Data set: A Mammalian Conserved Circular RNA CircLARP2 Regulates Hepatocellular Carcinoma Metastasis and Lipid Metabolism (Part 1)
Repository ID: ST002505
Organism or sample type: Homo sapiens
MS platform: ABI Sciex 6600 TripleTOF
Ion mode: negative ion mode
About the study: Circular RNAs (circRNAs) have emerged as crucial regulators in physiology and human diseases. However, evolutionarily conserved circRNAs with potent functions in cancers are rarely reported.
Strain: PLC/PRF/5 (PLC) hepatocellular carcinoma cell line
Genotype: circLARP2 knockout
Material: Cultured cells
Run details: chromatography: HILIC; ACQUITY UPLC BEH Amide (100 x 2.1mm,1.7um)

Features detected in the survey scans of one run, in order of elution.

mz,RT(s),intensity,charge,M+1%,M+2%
268.146,23,2.0e3,-,-,-
463.292,23,1.8e3,-,-,-
423.282,23,1.6e3,-,-,-
264.324,23,1.4e3,-,-,-
456.038,23,1.3e3,-,-,-
174.986,23,1.1e3,-,-,-
279.066,24,5.6e3,-,-,-
115.019,24,5.2e3,-,-,-
233.157,24,3.9e3,-,-,-
186.464,24,3.8e3,-,-,-
351.126,24,3.6e3,-,-,-
355.203,24,3.0e3,-,-,-
231.031,24,2.1e3,-,-,-
352.124,24,1.0e3,-,-,-
138.019,24,3.5e3,-,-,-
426.257,24,2.2e3,-,-,-
158.126,24,2.1e3,-,-,-
227.997,24,1.7e3,-,-,-
227.201,24,1.6e3,-,-,-
135.044,24,1.3e3,-,-,-
273.046,25,7.8e3,-,-,-
425.261,25,7.6e3,-,-,-
424.177,25,4.6e3,-,-,-
114.934,25,3.1e3,-,-,-
250.142,25,2.8e3,-,-,-
279.126,25,2.3e3,-,-,-
482.303,25,1.6e3,-,-,-
226.018,26,6.0e3,-,-,-
213.962,26,5.6e3,-,-,-
349.201,26,5.4e3,1,28,-
410.158,26,4.7e3,-,-,-
346.036,26,3.1e3,-,-,-
432.277,26,3.0e3,-,-,-
407.186,26,2.8e3,-,-,-
377.235,26,1.9e3,-,-,-
219.173,26,1.7e3,-,-,-
443.249,26,1.6e3,-,-,-
447.080,26,1.4e3,-,-,-
513.304,26,3.7e3,-,-,-
417.208,26,2.6e3,-,-,-
416.043,26,2.5e3,-,-,-
383.139,26,2.5e3,-,-,-
567.227,26,1.6e3,-,-,-
468.303,26,1.5e3,-,-,-
397.155,26,1.5e3,-,-,-
382.125,26,1.3e3,-,-,-
281.059,27,7.9e3,-,-,-
287.144,27,7.2e3,-,-,-
819.492,27,3.5e3,1,54,-
646.343,27,3.3e3,-,-,-
369.126,27,1.9e3,-,-,-
563.338,27,1.7e3,-,-,-
278.019,27,1.7e3,-,-,-
226.978,28,5.4e3,-,-,-
112.638,28,4.9e3,-,-,-
134.894,28,2.7e3,-,-,-
674.266,28,1.0e3,-,-,-
283.109,28,9.0e3,1,21,-
68.786,28,6.3e3,-,-,-
580.340,28,5.4e3,1,44,-
449.298,28,4.4e3,-,-,-
585.221,28,3.4e3,-,-,-
508.280,28,3.4e3,-,-,-
529.309,28,2.7e3,-,-,-
134.865,28,2.3e3,-,-,-
220.945,28,2.3e3,-,-,-
132.866,29,2.1e3,-,-,-
136.890,29,1.7e3,-,-,-
483.274,29,1.2e3,-,-,-
153.021,30,8.4e3,-,-,-
336.326,30,7.6e3,-,-,-
439.271,30,4.9e3,-,-,-
353.201,30,4.0e3,-,-,-
399.218,30,2.4e3,-,-,-
224.025,30,2.4e3,-,-,-
116.906,30,2.3e3,-,-,-
384.937,30,2.3e3,-,-,-
596.335,30,1.6e3,-,-,-
543.298,30,7.7e3,-,-,-
412.219,30,6.9e3,-,-,-
188.986,30,6.8e3,-,-,-
305.214,30,6.8e3,-,-,-
100.934,30,3.9e3,-,-,-
130.066,30,2.7e3,-,-,-
135.973,30,2.6e3,-,-,-
217.023,30,2.2e3,-,-,-
672.276,30,1.8e3,-,-,-
129.053,30,1.7e3,-,-,-
369.046,30,1.4e3,-,-,-
275.168,31,7.4e3,-,-,-
381.238,31,4.3e3,-,-,-
186.112,31,2.9e3,-,-,-
303.199,31,2.8e3,-,-,-
441.260,31,2.4e3,-,-,-
497.296,31,1.4e3,-,-,-
477.290,31,1.4e3,-,-,-
153.973,31,1.0e3,-,-,-
66.959,32,7.6e3,-,-,-
350.304,32,6.2e3,-,-,-
495.276,32,4.8e3,-,-,-
653.305,32,4.6e3,-,-,-
99.925,32,4.4e3,-,-,-
114.936,32,2.2e3,-,-,-
152.033,32,2.0e3,-,-,-
132.047,32,1.8e3,-,-,-
96.959,32,6.2e3,-,-,-
172.140,32,1.6e3,-,-,-
138.019,33,8.2e3,-,-,-
282.382,33,6.5e3,-,-,-
79.957,33,6.1e3,-,-,-
301.214,33,6.0e3,-,-,-
377.202,33,4.0e3,-,-,-
171.012,33,3.9e3,-,-,-
254.436,33,3.6e3,-,-,-
439.280,33,2.2e3,-,-,-
250.149,33,1.5e3,-,-,-
93.035,33,1.4e3,-,-,-
185.156,34,8.7e3,-,-,-
121.028,34,6.8e3,-,-,-
447.137,34,6.6e3,-,-,-
213.186,34,6.0e3,-,-,-
183.140,34,6.0e3,-,-,-
449.268,34,5.5e3,-,-,-
110.958,34,4.8e3,-,-,-
368.236,34,4.0e3,-,-,-
137.026,34,3.8e3,-,-,-
295.229,34,3.6e3,-,-,-
235.138,34,1.4e3,-,-,-
391.202,34,4.1e3,-,-,-
211.132,34,1.5e3,-,-,-
772.526,35,7.3e3,-,-,-
847.590,35,6.6e3,-,-,-
730.548,35,5.0e3,-,-,-
776.548,35,4.0e3,-,-,-
756.556,35,2.8e3,-,-,-
842.535,35,2.7e3,-,-,-
739.513,35,2.3e3,-,-,-
814.568,35,2.0e3,-,-,-
808.558,35,1.6e3,-,-,-
748.530,36,9.1e3,-,-,-
688.495,36,7.6e3,1,44,-
792.563,36,6.4e3,-,-,-
700.525,36,4.2e3,-,-,-
795.550,36,2.8e3,-,-,-
726.544,36,2.3e3,1,68,-
698.503,36,1.8e3,-,-,-
664.429,36,1.5e3,-,-,-
509.292,36,6.4e3,-,-,-
827.515,36,1.2e3,-,-,-
860.605,37,3.1e3,-,-,-
159.065,37,1.7e3,-,-,-
555.279,37,1.1e3,-,-,-
301.162,38,4.3e3,-,-,-
450.090,38,4.1e3,-,-,-
288.142,38,3.3e3,-,-,-
552.276,38,2.5e3,-,-,-
95.951,38,2.2e3,-,-,-
634.414,38,1.8e3,-,-,-
914.654,38,1.1e3,-,-,-
428.115,38,5.4e3,-,-,-
685.527,38,4.5e3,-,-,-
506.295,38,3.3e3,-,-,-
888.638,38,2.5e3,-,-,-
250.056,38,2.4e3,-,-,-
211.063,38,1.8e3,-,-,-
445.221,38,1.2e3,-,-,-
447.125,38,1.0e3,-,-,-
762.550,39,6.4e3,-,-,-
831.625,39,6.0e3,-,-,-
214.033,39,5.3e3,1,13,-
438.025,39,5.0e3,1,35,10
736.531,39,3.6e3,1,71,-
759.567,39,2.8e3,1,66,-
673.529,39,2.6e3,-,-,-
829.606,39,2.3e3,-,-,-
660.519,39,1.7e3,-,-,-
282.103,39,1.7e3,-,-,-
188.109,39,1.6e3,-,-,-
528.276,39,1.3e3,-,-,-
474.284,39,1.3e3,-,-,-
882.611,39,1.1e3,-,-,-
63.992,40,4.8e3,-,-,-
62.985,40,3.4e3,-,-,-
265.015,40,2.8e3,-,-,-
467.300,40,1.6e3,-,-,-
188.044,40,1.3e3,-,-,-
297.151,40,1.2e3,-,-,-
273.125,40,8.8e3,2,43,-
146.965,40,7.0e3,-,-,-
374.245,40,6.1e3,-,-,-
472.008,40,4.0e3,-,-,-
311.169,40,3.0e3,-,-,-
533.453,40,2.4e3,-,-,-
250.145,40,2.0e3,-,-,-
227.996,40,1.3e3,-,-,-
242.172,40,1.2e3,-,-,-
562.488,40,1.1e3,-,-,-
241.217,41,6.9e3,1,20,-
204.980,41,6.0e3,-,-,-
182.028,41,4.8e3,-,-,-
253.219,41,3.7e3,-,-,-
221.012,41,3.3e3,-,-,-
259.109,41,2.7e3,-,-,-
325.181,41,2.7e3,-,-,-
495.275,41,2.6e3,-,-,-
269.251,41,2.3e3,-,-,-
114.934,41,2.1e3,-,-,-
574.085,41,1.9e3,1,47,-
116.071,41,1.7e3,-,-,-
273.129,42,8.5e3,2,45,-
561.493,42,3.6e3,-,-,-
256.026,42,3.5e3,-,-,-
365.267,42,3.4e3,-,-,-
393.274,42,2.6e3,-,-,-
393.040,42,1.8e3,-,-,-
688.500,42,1.5e3,-,-,-
254.439,42,1.5e3,-,-,-
431.015,42,1.2e3,-,-,-
388.251,42,6.3e3,-,-,-
137.023,42,3.0e3,-,-,-
393.281,42,2.4e3,-,-,-
613.539,42,1.5e3,-,-,-
122.032,42,1.4e3,-,-,-
375.251,42,1.3e3,-,-,-
201.024,42,1.1e3,-,-,-
239.129,43,8.4e3,-,-,-
195.140,43,8.2e3,-,-,-
407.276,43,3.8e3,1,35,-
257.237,43,3.6e3,-,-,-
233.154,43,3.1e3,-,-,-
192.047,43,2.9e3,-,-,-
187.008,43,1.8e3,-,-,-
69.999,43,1.6e3,-,-,-
213.185,44,2.0e3,-,-,-
93.034,44,1.9e3,-,-,-
227.129,44,1.8e3,-,-,-
240.129,44,1.6e3,-,-,-
523.101,44,1.5e3,-,-,-
156.994,44,1.3e3,-,-,-
332.077,44,1.3e3,-,-,-
386.238,44,1.2e3,-,-,-
185.153,44,6.6e3,-,-,-
263.020,44,5.1e3,-,-,-
89.024,44,1.6e3,-,-,-
539.338,44,1.3e3,-,-,-
351.218,44,1.0e3,-,-,-
263.024,45,4.9e3,-,-,-
185.155,45,4.3e3,1,21,-
248.970,45,2.6e3,-,-,-
95.950,45,1.8e3,-,-,-
484.169,45,1.8e3,1,25,-
169.124,45,1.6e3,-,-,-
183.003,45,1.6e3,-,-,-
197.151,45,1.2e3,-,-,-
265.147,46,3.5e3,1,24,-
415.320,46,2.9e3,-,-,-
357.061,46,2.3e3,-,-,-
155.061,46,1.9e3,-,-,-
242.177,46,1.8e3,-,-,-
155.107,46,1.5e3,-,-,-
484.176,46,1.0e3,-,-,-
418.327,46,4.6e3,1,24,-
144.045,46,2.5e3,-,-,-
390.295,46,2.1e3,-,-,-
463.379,46,1.7e3,1,31,-
465.304,46,1.2e3,-,-,-
309.168,47,6.9e3,-,-,-
156.636,47,2.1e3,-,-,-
165.059,47,1.6e3,-,-,-
379.213,47,1.4e3,1,29,-
146.025,47,1.2e3,-,-,-
515.431,48,4.4e3,1,30,-
487.400,48,1.9e3,-,-,-
440.038,48,2.1e3,-,-,-
289.098,48,1.3e3,-,-,-
818.588,48,1.1e3,-,-,-
279.234,49,1.5e3,-,-,-
137.023,50,1.6e3,-,-,-
219.176,50,1.5e3,-,-,-
297.242,50,1.1e3,-,-,-
429.015,50,1.0e3,-,-,-
211.058,50,3.2e3,-,-,-
445.219,50,1.7e3,-,-,-
523.107,50,1.4e3,1,27,-
149.024,50,1.2e3,-,-,-
182.044,51,1.2e3,-,-,-
411.004,52,2.5e3,-,-,-
365.119,52,2.4e3,1,26,-
507.105,52,1.4e3,-,-,-
746.515,52,1.1e3,1,68,-
187.014,52,2.6e3,-,-,-
180.065,52,1.4e3,-,-,-
374.239,52,1.4e3,-,-,-
390.997,52,1.3e3,-,-,-
773.530,52,1.2e3,-,-,-
418.064,52,1.2e3,-,-,-
375.030,53,8.3e3,-,-,-
282.104,53,3.7e3,-,-,-
117.928,53,1.7e3,-,-,-
152.037,53,1.7e3,-,-,-
166.051,53,1.4e3,-,-,-
460.009,53,1.2e3,-,-,-
379.219,53,1.2e3,-,-,-
171.010,53,1.1e3,-,-,-
438.027,54,6.3e3,1,39,-
411.010,54,3.2e3,1,20,51
433.144,54,1.7e3,-,-,-
391.005,54,1.6e3,-,-,-
213.148,54,1.4e3,-,-,-
485.132,54,1.1e3,-,-,-
128.660,54,2.6e3,-,-,-
181.996,54,1.7e3,-,-,-
260.033,54,1.4e3,-,-,-
818.602,54,1.3e3,-,-,-
388.248,54,1.0e3,-,-,-
278.021,55,1.6e3,-,-,-
76.969,55,1.5e3,-,-,-
385.251,55,1.2e3,-,-,-
107.050,55,1.1e3,-,-,-
182.046,55,1.0e3,-,-,-
163.896,56,1.8e3,-,-,-
151.039,56,1.6e3,-,-,-
165.895,56,1.5e3,-,-,-
474.965,56,1.2e3,-,-,-
818.589,56,1.1e3,-,-,-
239.067,56,1.0e3,-,-,-
135.970,56,4.2e3,-,-,-
744.548,56,1.7e3,-,-,-
277.016,57,6.8e3,-,-,-
716.521,57,1.3e3,-,-,-
351.032,58,6.9e3,1,30,-
485.135,58,1.1e3,-,-,-
373.104,58,3.0e3,-,-,-
85.029,58,1.2e3,-,-,-
277.145,59,6.3e3,1,22,-
220.146,59,5.6e3,-,-,-
445.221,59,5.0e3,1,28,-
196.009,59,1.2e3,-,-,-
151.043,59,1.1e3,-,-,-
160.841,59,1.1e3,-,-,-
375.097,60,2.6e3,1,28,-
183.137,60,2.0e3,-,-,-
230.964,60,2.0e3,-,-,-
393.116,60,1.4e3,-,-,-
558.859,60,1.0e3,-,-,-
232.961,60,1.9e3,-,-,-
182.824,61,6.9e3,-,-,-
742.542,61,1.0e3,-,-,-
178.843,62,4.5e3,1,13,100
115.075,62,3.3e3,-,-,-
152.035,62,1.7e3,-,-,-
168.101,62,1.5e3,-,-,-
527.077,62,1.3e3,-,-,-
184.822,62,3.7e3,-,-,-
256.237,62,2.2e3,-,-,-
390.998,62,2.0e3,-,-,-
171.104,63,2.3e3,-,-,-
185.011,63,1.5e3,-,-,-
458.962,63,1.3e3,-,-,-
134.894,63,2.3e3,-,-,-
369.048,63,1.1e3,-,-,-
268.086,63,1.0e3,-,-,-
273.125,64,1.7e3,-,-,-
666.062,64,1.2e3,1,46,-
289.105,64,1.2e3,-,-,-
333.089,64,1.0e3,-,-,-
140.985,65,1.9e3,-,-,-
137.026,65,1.1e3,-,-,-
470.933,65,2.4e3,-,-,-
163.894,65,1.7e3,-,-,-
883.543,65,1.2e3,-,-,-
445.223,66,1.4e3,1,29,-
745.070,67,1.3e3,1,66,-
78.678,67,1.2e3,-,-,-
165.894,67,1.2e3,-,-,-
185.117,67,1.6e3,-,-,-
193.052,67,1.0e3,-,-,-
472.926,68,3.1e3,1,19,33
351.950,68,2.8e3,-,-,-
116.041,68,1.6e3,-,-,-
195.138,68,1.2e3,-,-,-
457.959,69,3.8e3,-,-,-
233.156,69,2.9e3,-,-,-
248.972,69,2.8e3,-,-,-
357.048,69,1.7e3,-,-,-
166.050,69,1.4e3,-,-,-
377.033,69,1.3e3,-,-,-
61.800,69,1.2e3,-,-,-
116.045,69,3.1e3,-,-,-
351.945,69,2.6e3,-,-,-
731.085,69,1.9e3,-,-,-
188.112,69,1.5e3,-,-,-
433.149,69,1.3e3,-,-,-
506.096,69,2.2e3,-,-,-
527.081,69,1.9e3,-,-,-
352.044,69,1.3e3,-,-,-
140.985,70,1.8e3,-,-,-
333.089,70,1.6e3,-,-,-
417.326,70,1.6e3,-,-,-
452.973,70,1.4e3,-,-,-
